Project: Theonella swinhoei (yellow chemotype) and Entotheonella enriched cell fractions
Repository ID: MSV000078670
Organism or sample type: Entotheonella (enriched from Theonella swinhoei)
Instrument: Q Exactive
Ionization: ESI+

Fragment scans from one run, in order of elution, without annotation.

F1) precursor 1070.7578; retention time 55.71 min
S (above 25% of base peak) | 439.2032 / 495.2658 / 496.2690 / 551.3286
M (5-25%) | 383.1402 / 440.2064 / 552.3322
W (below 5%) | 149.0234 / 497.2721 / 607.3917

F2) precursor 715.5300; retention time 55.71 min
S (above 25% of base peak) | 149.0236 / 157.1225 / 175.1331 / 191.1431 / 227.2004 / 233.1746 / 236.1492 / 475.3824 / 575.5034 / 576.5056 / 713.6121
M (5-25%) | 176.1360 / 184.0731 / 228.2038 / 237.1521 / 239.2366 / 263.2363 / 383.0865 / 389.2499 / 439.2013 / 447.2914 / 457.3705 / 461.3668 / 474.3795 / 488.3952 / 489.3963 / 495.2657 / 505.3336 / 551.3287 / 563.3763 / 647.4243 / 648.4278 / 679.4549 / 682.9304 / 683.4300 / 683.9321

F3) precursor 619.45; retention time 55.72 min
S (above 25% of base peak) | 157.1223 / 175.1329 / 233.1743
M (5-25%) | 133.0860 / 147.1169 / 149.0232 / 159.1382 / 176.1366 / 234.1786 / 239.1071 / 251.1854 / 291.2161 / 309.2266 / 327.0780 / 367.2681 / 383.1393 / 389.2514 / 439.2027 / 447.2942 / 453.2178 / 495.2650 / 505.3345 / 509.2834 / 563.3755
W (below 5%) | 135.1170 / 137.1330 / 145.1012 / 149.1327 / 158.1257 / 159.1172 / 173.1173 / 193.1429 / 215.1631 / 496.2717 / 551.3280 / 565.3434

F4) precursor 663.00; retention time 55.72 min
S (above 25% of base peak) | 439.2029 / 495.2657 / 496.2689
M (5-25%) | 383.1405 / 440.2062 / 551.3284 / 552.3315
W (below 5%) | 327.0773

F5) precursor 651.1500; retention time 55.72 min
S (above 25% of base peak) | 157.1223 / 175.1329 / 233.1746
M (5-25%) | 149.0232 / 158.1257 / 159.1380 / 173.1175 / 176.1356 / 184.0738 / 223.0631 / 225.0420 / 251.1855 / 291.2163 / 299.0612 / 309.2265 / 327.0776 / 453.2173 / 465.3317 / 495.2657
W (below 5%) | 137.1065 / 147.1166 / 167.0554 / 215.1639 / 234.1776 / 349.2581 / 367.2684 / 368.3878 / 431.3426 / 439.2015 / 454.2249 / 486.4297 / 563.3749 / 647.4216

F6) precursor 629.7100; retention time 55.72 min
S (above 25% of base peak) | 175.1329 / 227.2005 / 233.1746
M (5-25%) | 176.1361 / 228.2037 / 251.1850 / 291.2151 / 311.2576 / 313.2731 / 327.0772 / 367.2678 / 389.2496 / 413.2653 / 447.2895 / 495.2649 / 505.3344 / 563.3763 / 621.4178
W (below 5%) | 173.1174 / 231.1591 / 234.1781 / 285.0102 / 299.0619 / 309.2280 / 349.2573 / 355.0693 / 439.2029 / 551.3270 / 593.5125

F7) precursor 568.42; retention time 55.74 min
S (above 25% of base peak) | 252.2684 / 264.2685 / 266.2841 / 278.2840
M (5-25%) | 157.1223 / 175.1330 / 227.2005 / 253.2722 / 265.2718 / 267.2875 / 279.2874 / 282.2787 / 285.2424 / 296.2947 / 311.2578 / 313.2734
W (below 5%) | 121.1014 / 123.1172 / 135.1168 / 137.1329 / 149.0232 / 149.1327 / 228.2036 / 233.1747 / 283.2817 / 299.2583 / 314.2765 / 323.2577 / 422.8031 / 425.8269 / 532.5083 / 533.4512 / 535.4725

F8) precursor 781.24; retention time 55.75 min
S (above 25% of base peak) | 184.0734 / 495.2658 / 496.2689 / 551.3287
M (5-25%) | 175.1330 / 233.1747 / 383.1400 / 393.2968 / 439.2028 / 440.2065 / 497.2729 / 552.3320 / 607.3912
W (below 5%) | 185.0768 / 327.0780 / 413.2650 / 553.3443 / 591.5358 / 608.3950 / 647.4204 / 664.3169

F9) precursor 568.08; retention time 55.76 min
S (above 25% of base peak) | 252.2684 / 264.2684 / 266.2840 / 278.2840
M (5-25%) | 157.1224 / 175.1331 / 227.2005 / 253.2712 / 265.2720 / 267.2873 / 279.2874 / 282.2792 / 285.2414 / 296.2948 / 311.2575 / 313.2737
W (below 5%) | 121.1016 / 123.1171 / 135.1166 / 149.0233 / 149.1326 / 228.2042 / 233.1742 / 299.2583 / 323.2581 / 425.8267 / 532.5107 / 533.4574

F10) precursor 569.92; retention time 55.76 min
S (above 25% of base peak) | 252.2682 / 264.2684 / 278.2840
M (5-25%) | 157.1223 / 175.1331 / 227.2003 / 253.2718 / 265.2719 / 266.2841 / 267.2871 / 279.2873 / 282.2787 / 285.2419 / 296.2942 / 313.2728
W (below 5%) | 121.1015 / 123.1171 / 133.0861 / 135.1173 / 233.1746 / 280.2916 / 283.2807 / 299.2571 / 311.2569 / 314.2766 / 422.8026

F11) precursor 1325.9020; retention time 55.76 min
S (above 25% of base peak) | 439.2028 / 495.2655 / 496.2687
M (5-25%) | 383.1401 / 440.2063 / 551.3286
W (below 5%) | 327.0770 / 384.1437 / 497.2722 / 552.3318

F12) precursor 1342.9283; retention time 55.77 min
S (above 25% of base peak) | 439.2029 / 495.2657 / 496.2688 / 551.3284
M (5-25%) | 383.1404 / 440.2061 / 552.3317
W (below 5%) | 497.2716 / 607.3912
